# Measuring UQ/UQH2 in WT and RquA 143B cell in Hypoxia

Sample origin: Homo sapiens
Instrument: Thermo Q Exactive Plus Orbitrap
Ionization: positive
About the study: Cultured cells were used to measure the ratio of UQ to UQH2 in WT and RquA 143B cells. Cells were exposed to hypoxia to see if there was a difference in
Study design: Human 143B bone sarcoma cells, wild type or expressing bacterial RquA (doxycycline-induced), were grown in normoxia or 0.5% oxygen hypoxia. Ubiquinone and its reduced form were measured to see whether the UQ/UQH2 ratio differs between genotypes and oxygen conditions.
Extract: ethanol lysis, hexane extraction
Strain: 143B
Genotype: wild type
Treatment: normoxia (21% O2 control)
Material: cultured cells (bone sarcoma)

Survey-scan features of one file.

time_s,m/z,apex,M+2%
308,723.615,4.3e4,-
309,645.641,4.7e4,-
309,843.715,6.8e4,-
309,666.690,1.0e5,-
309,608.575,1.4e5,-
309,704.578,6.1e4,-
309,789.892,5.7e4,-
309,835.670,5.6e4,-
309,919.728,5.6e4,-
309,921.751,4.7e4,-
310,606.616,7.5e4,-
310,665.662,4.4e4,-
310,727.566,1.6e5,-
310,722.619,7.0e4,-
310,640.644,1.3e5,-
310,728.558,1.1e5,-
310,714.623,7.1e4,-
310,704.568,5.5e4,-
311,788.884,8.9e4,-
311,700.656,8.2e4,-
311,869.712,6.6e4,-
311,729.554,4.3e4,-
311,705.130,9.2e4,-
311,893.708,7.3e4,-
311,776.573,6.2e4,-
311,799.531,6.1e4,-
311,690.184,5.6e4,-
311,707.128,5.2e4,-
311,617.594,8.9e4,-
311,789.879,4.4e4,-
311,870.727,4.6e4,-
312,706.130,6.0e4,-
312,894.714,4.8e4,-
313,608.561,9.3e4,-
313,726.589,5.9e4,-
313,798.546,8.9e4,-
313,650.872,5.9e4,-
313,632.852,5.7e4,-
313,789.896,4.5e4,-
313,800.613,4.7e4,-
313,632.414,5.7e4,-
314,675.640,5.5e4,-
314,602.609,8.9e4,-
314,609.639,6.9e4,-
314,695.699,5.4e4,-
314,789.884,5.1e4,-
314,730.579,4.8e4,-
314,602.614,8.2e4,-
314,788.880,7.8e4,-
314,650.821,5.2e4,-
315,628.377,6.2e4,-
315,776.581,4.7e4,-
315,633.718,6.1e4,-
315,729.526,4.5e4,-
315,835.697,7.4e4,-
315,632.417,5.3e4,-
315,834.706,1.0e5,-
315,901.648,4.6e4,-
315,616.600,1.2e5,-
316,632.547,7.3e4,-
316,612.525,4.4e4,-
316,885.677,6.7e4,77
316,616.622,1.6e5,-
316,864.687,1.2e5,-
316,882.734,1.1e5,-
316,903.656,6.8e4,-
316,799.530,6.7e4,-
316,644.623,5.1e4,-
316,624.627,5.1e4,-
316,825.553,4.8e4,-
316,612.690,4.3e4,-
317,883.739,6.6e4,-
317,798.524,1.4e5,-
318,637.623,6.1e4,-
318,800.569,5.0e4,-
318,880.725,4.9e4,-
318,901.633,4.5e4,-
318,825.556,4.7e4,-
318,788.882,8.1e4,-
318,636.634,7.4e4,-
318,835.666,5.6e4,-
318,881.736,4.4e4,-
319,608.568,8.5e4,-
319,665.459,5.6e4,-
319,800.595,4.5e4,-
319,704.575,1.2e5,-
319,679.681,6.5e4,-
319,698.629,5.8e4,-
320,644.623,5.1e4,-
321,798.548,8.9e4,-
322,730.578,4.8e4,-
322,897.745,1.3e5,-
322,602.602,1.0e5,-
322,776.575,5.9e4,-
322,624.601,4.4e4,-
323,873.754,4.9e4,-
323,834.594,7.9e4,-
323,654.669,9.8e4,-
323,871.735,1.8e5,-
323,866.786,1.1e5,-
323,602.609,9.4e4,-
323,644.630,4.9e4,-
323,623.643,4.7e4,-
323,659.650,4.4e4,-
324,616.637,1.6e5,-
324,872.744,1.3e5,-
324,687.647,8.3e4,-
324,666.672,8.8e4,-
324,686.644,1.6e5,-
325,622.652,1.6e5,-
325,788.897,6.7e4,-
326,722.491,6.2e4,-
326,620.637,7.9e4,-
326,898.753,8.7e4,-
326,892.815,6.6e4,-
326,602.622,1.6e5,-
326,600.460,6.7e4,-
327,845.724,6.1e4,-
327,923.767,5.1e4,-
328,722.511,6.1e4,-
328,800.566,5.3e4,-
328,788.897,6.5e4,-
328,800.545,5.8e4,-
329,617.626,5.5e4,-
329,665.460,5.3e4,-
329,798.524,1.4e5,-
329,602.611,9.9e4,-
329,869.723,5.1e4,-
329,624.600,5.0e4,-
329,622.636,4.6e4,-
330,869.716,5.6e4,-
331,624.608,4.9e4,-
332,788.880,7.2e4,-
332,957.614,6.9e4,-
332,800.566,5.3e4,-
333,622.637,4.7e4,-
333,800.567,6.0e4,-
333,606.551,4.5e4,-
333,864.681,4.4e4,-
334,789.886,5.0e4,-
334,819.589,4.7e4,-
334,705.583,4.3e4,-
334,624.600,4.4e4,-
334,798.549,1.2e5,-
334,646.650,7.3e4,-
334,663.684,1.0e5,-
334,832.566,4.3e4,-
334,921.751,5.9e4,-
334,725.553,4.4e4,-
334,644.627,5.0e4,-
334,920.765,6.4e4,-
335,922.768,4.5e4,-
335,704.571,7.0e4,-
335,899.734,5.3e4,-
335,626.615,1.6e5,-
335,608.574,1.3e5,-
335,602.603,9.9e4,-
335,824.543,9.7e4,-
335,895.724,8.9e4,-
335,642.661,8.6e4,-
335,776.574,6.5e4,-
335,894.722,5.9e4,-
335,702.654,5.8e4,-
335,659.651,4.5e4,-
335,893.701,4.3e4,-
335,788.883,7.7e4,-
335,824.756,5.4e4,-
335,830.568,4.4e4,-
335,894.753,5.1e4,-
336,798.550,9.7e4,-
336,800.568,4.8e4,-
336,769.559,1.5e5,-
336,617.627,4.8e4,-
336,799.553,4.6e4,-
336,835.589,4.4e4,-
338,925.782,6.3e4,-
338,638.656,7.3e4,-
338,622.636,4.3e4,-
339,899.767,1.0e5,-
339,896.731,6.1e4,-
339,894.840,5.5e4,-
339,900.778,7.4e4,-
339,715.487,4.4e4,-
340,603.523,8.4e4,-
340,702.416,6.1e4,-
340,800.568,6.0e4,-
340,624.603,5.1e4,-
340,827.572,4.7e4,-
341,752.551,7.4e4,-
341,895.730,5.5e4,-
341,639.636,4.6e4,-
341,798.548,1.1e5,-
341,891.681,5.5e4,-
341,873.763,4.6e4,-
341,890.672,4.6e4,-
342,788.899,7.0e4,-
343,874.780,6.3e4,-
343,779.559,4.9e4,-
343,798.524,1.3e5,-
343,800.545,6.4e4,-
